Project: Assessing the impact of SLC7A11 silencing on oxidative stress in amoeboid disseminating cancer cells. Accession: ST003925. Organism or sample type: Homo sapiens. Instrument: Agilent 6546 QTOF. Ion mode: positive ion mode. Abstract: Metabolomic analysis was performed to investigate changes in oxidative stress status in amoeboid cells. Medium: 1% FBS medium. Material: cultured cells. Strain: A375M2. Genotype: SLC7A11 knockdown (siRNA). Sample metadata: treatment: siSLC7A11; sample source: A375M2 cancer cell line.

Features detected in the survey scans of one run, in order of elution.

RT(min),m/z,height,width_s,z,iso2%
13.97,1212.020,5.5e3,7,-,-
13.99,1211.867,7.2e3,7,-,-
13.99,1410.349,7.1e3,7,-,-
14.01,341.153,8.7e3,16,-,-
14.01,196.915,8.3e3,17,-,-
14.01,282.890,6.2e3,154,-,-
14.01,1212.169,5.5e3,7,-,-
14.02,420.206,1.4e4,6,-,-
14.02,610.802,6.3e3,93,-,-
14.07,186.220,1.2e4,6,-,-
14.09,180.928,1.3e4,170,-,-
14.11,263.123,1.3e4,6,-,-
14.11,298.868,1.1e4,206,-,-
14.12,434.841,1.1e4,217,-,-
14.16,355.328,6.2e3,5,-,-
14.21,447.288,2.0e4,13,1,-
14.21,450.806,7.4e3,172,-,-
14.24,202.215,6.3e3,4,-,-
14.24,289.138,6.2e3,7,-,-
14.32,424.108,1.9e4,5,1,-
14.34,514.296,1.4e4,6,1,-
14.36,453.376,2.7e4,5,1,-
14.36,267.118,5.3e3,5,-,-
14.37,589.448,1.4e4,6,1,-
14.39,360.271,1.4e4,5,1,-
14.42,345.308,2.5e4,5,1,-
14.42,355.329,1.3e4,5,1,-
14.42,300.081,9.0e3,5,-,-
14.44,467.391,1.1e4,5,-,-
14.44,348.185,5.8e3,4,-,-
14.47,267.645,6.9e3,14,-,-
14.47,235.128,6.5e3,11,-,-
14.47,163.106,5.8e3,4,-,-
14.47,270.276,5.8e3,6,-,-
14.51,626.240,2.1e4,6,1,-
14.51,332.597,1.3e4,5,2,-
14.51,664.196,8.9e3,5,-,-
14.51,710.192,7.2e3,6,-,-
14.51,840.147,6.7e3,5,-,-
14.51,323.592,5.5e3,7,-,-
14.52,336.175,1.4e4,5,-,-
14.54,311.189,5.3e3,19,-,-
14.56,337.195,9.4e3,8,-,-
14.56,239.965,7.1e3,179,-,-
14.56,281.097,6.9e3,6,-,-
14.57,334.292,5.7e3,5,-,-
14.59,214.926,1.1e4,35,-,-
14.61,226.251,9.1e3,5,-,-
14.61,183.111,5.7e3,5,-,-
14.62,519.320,9.1e3,57,-,-
14.62,318.297,7.3e3,5,-,-
14.67,491.126,1.0e4,4,-,-
14.67,213.144,9.5e3,7,-,-
14.67,438.293,6.3e3,49,-,-
14.67,373.216,6.0e3,12,-,-
14.71,196.915,8.2e3,33,-,-
14.71,553.378,6.0e3,8,-,-
14.72,212.116,1.2e4,6,-,-
14.72,588.822,5.4e3,60,-,-
14.72,118.946,5.4e3,14,-,-
14.74,136.930,5.9e3,149,-,-
14.76,119.084,1.5e4,6,-,-
14.77,191.105,1.4e4,5,-,-
14.77,172.168,6.5e3,5,-,-
14.81,348.323,5.6e3,9,-,-
14.86,271.272,1.2e4,7,-,-
14.86,355.328,1.1e4,5,1,-
14.86,456.823,8.3e3,231,-,-
14.87,279.154,9.7e3,7,-,-
14.89,211.142,6.5e3,6,-,-
14.91,313.355,2.2e4,9,1,-
14.91,453.207,1.1e4,6,-,-
14.91,285.288,9.7e3,15,-,-
14.91,126.935,7.2e3,45,-,-
14.92,240.230,8.9e3,6,-,-
14.94,301.282,1.4e4,6,-,-
14.94,567.275,7.2e3,7,-,-
14.94,320.329,6.5e3,7,-,-
14.97,340.279,1.4e4,5,1,-
14.97,295.066,1.2e4,6,-,-
14.99,240.134,1.4e4,5,-,-
14.99,230.246,1.0e4,6,-,-
14.99,202.923,1.0e4,283,-,-
14.99,218.152,1.0e4,6,-,-
15.01,539.149,1.7e4,5,1,-
15.02,255.112,5.9e3,8,-,-
15.04,258.880,8.3e3,259,-,-
15.04,418.875,6.7e3,152,-,-
15.04,326.866,6.2e3,126,-,-
15.06,362.323,1.5e4,6,1,-
15.06,384.306,9.5e3,9,-,-
15.07,269.294,6.1e3,8,-,-
15.09,186.220,1.1e4,5,-,-
15.09,266.281,6.4e3,8,-,-
15.09,238.251,5.9e3,7,-,-
15.09,252.266,5.8e3,6,-,-
15.09,283.308,5.7e3,7,-,-
15.11,326.314,8.4e3,5,-,-
15.11,519.314,7.1e3,19,-,-
15.12,397.339,1.4e4,8,1,-
15.14,331.246,2.4e4,5,1,-
15.14,343.293,1.3e4,7,1,-
15.14,548.336,7.3e3,13,1,-
15.16,288.287,1.3e4,6,-,-
15.16,240.231,1.0e4,6,-,-
15.16,316.282,6.7e3,5,-,-
15.17,519.144,9.3e3,6,-,-
15.21,244.261,8.2e3,11,-,-
15.22,246.126,5.6e3,7,-,-
15.24,523.175,8.9e3,7,1,-
15.24,323.303,7.9e3,5,-,-
15.24,341.314,5.8e3,4,-,-
15.29,339.132,9.3e3,6,-,-
15.29,317.150,7.4e3,6,-,-
15.29,353.386,6.7e3,11,-,-
15.29,359.238,5.5e3,11,-,-
15.34,250.176,1.4e4,10,1,-
15.39,485.232,1.0e4,9,1,-
15.39,773.268,9.5e3,6,1,-
15.39,221.094,5.9e3,5,-,-
15.39,353.314,5.8e3,6,-,-
15.41,200.236,1.4e4,6,-,-
15.41,304.884,7.3e3,171,-,-
15.42,441.206,2.3e4,7,1,-
15.42,414.329,1.6e4,5,1,-
15.44,244.261,2.5e4,5,1,-
15.46,501.386,2.5e4,6,1,-
15.46,227.123,1.4e4,7,-,-
15.47,471.216,1.2e4,19,1,-
15.47,327.129,5.6e3,5,-,-
15.49,211.142,9.4e3,6,-,-
15.49,214.926,9.3e3,25,-,-
15.49,196.915,6.0e3,9,-,-
15.49,293.144,5.5e3,6,-,-
15.51,301.073,1.4e4,7,-,-
15.51,263.235,6.8e3,17,-,-
15.51,279.091,5.7e3,8,-,-
15.52,320.201,1.1e4,8,1,-
15.52,311.303,8.6e3,7,-,-
15.52,332.328,8.4e3,10,1,-
15.54,616.171,1.0e4,9,1,-
15.56,435.151,1.1e4,10,-,-
15.56,426.160,9.6e3,5,-,-
15.57,585.400,2.4e4,10,1,13
15.61,441.205,7.4e3,7,-,-
15.64,475.389,6.0e3,5,-,-
15.67,626.241,6.8e3,10,1,-
15.69,431.258,5.5e3,13,-,-
15.71,367.133,7.6e3,8,-,-
15.71,326.867,6.4e3,94,-,-
15.72,244.261,1.1e4,5,-,-
15.72,367.149,8.1e3,31,-,-
15.77,381.185,1.1e4,9,1,-
15.82,295.089,6.3e3,6,-,-
15.84,228.267,1.3e4,6,1,-
15.84,387.319,1.2e4,6,-,-
15.86,228.242,1.2e4,5,-,-
15.86,387.138,5.8e3,7,-,-
15.87,553.381,1.7e4,34,-,-
15.89,315.298,1.4e4,5,-,-
15.89,280.261,7.8e3,5,-,-
15.92,391.206,7.2e3,5,-,-
15.92,418.877,6.1e3,133,-,-
15.94,611.240,7.4e3,6,1,-
15.96,773.269,1.0e4,6,-,-
15.97,270.278,9.8e3,5,-,-
15.97,475.331,5.4e3,6,-,-
15.99,467.155,1.2e4,5,1,-
16.01,453.206,5.3e3,21,-,-
16.02,272.256,1.5e4,7,1,-
16.02,102.090,1.2e4,7,-,-
16.04,563.372,1.5e4,15,1,-
16.04,389.181,6.6e3,6,-,-
16.04,273.144,5.5e3,7,-,-
16.06,329.314,1.1e4,5,-,-
16.07,402.318,1.8e4,5,1,-
16.07,342.387,7.9e3,16,-,-
16.07,288.287,7.3e3,4,-,-
16.07,363.294,5.9e3,4,-,-
16.07,228.267,5.4e3,10,-,-
16.09,273.108,2.5e4,7,1,-
16.09,265.103,6.7e3,10,-,-
16.09,469.180,5.9e3,6,-,-
16.09,339.287,5.6e3,20,-,-
16.11,341.386,1.5e4,24,-,-
16.12,337.319,1.9e4,10,1,-
16.12,664.196,1.1e4,7,1,13
16.12,524.295,1.1e4,19,1,-
16.14,278.254,7.0e3,19,-,-
16.16,546.276,9.2e3,23,1,-
16.17,326.376,2.2e4,10,1,-
16.17,410.371,1.4e4,5,1,-
16.19,277.251,2.7e4,22,-,-
16.19,309.082,8.8e3,6,-,-
16.22,342.371,1.3e4,6,-,-
16.22,337.123,9.3e3,8,-,-
16.22,389.280,6.7e3,5,-,-
16.26,538.249,2.0e4,6,1,-
16.27,270.277,1.8e4,6,1,-
16.29,380.325,7.2e3,5,-,-
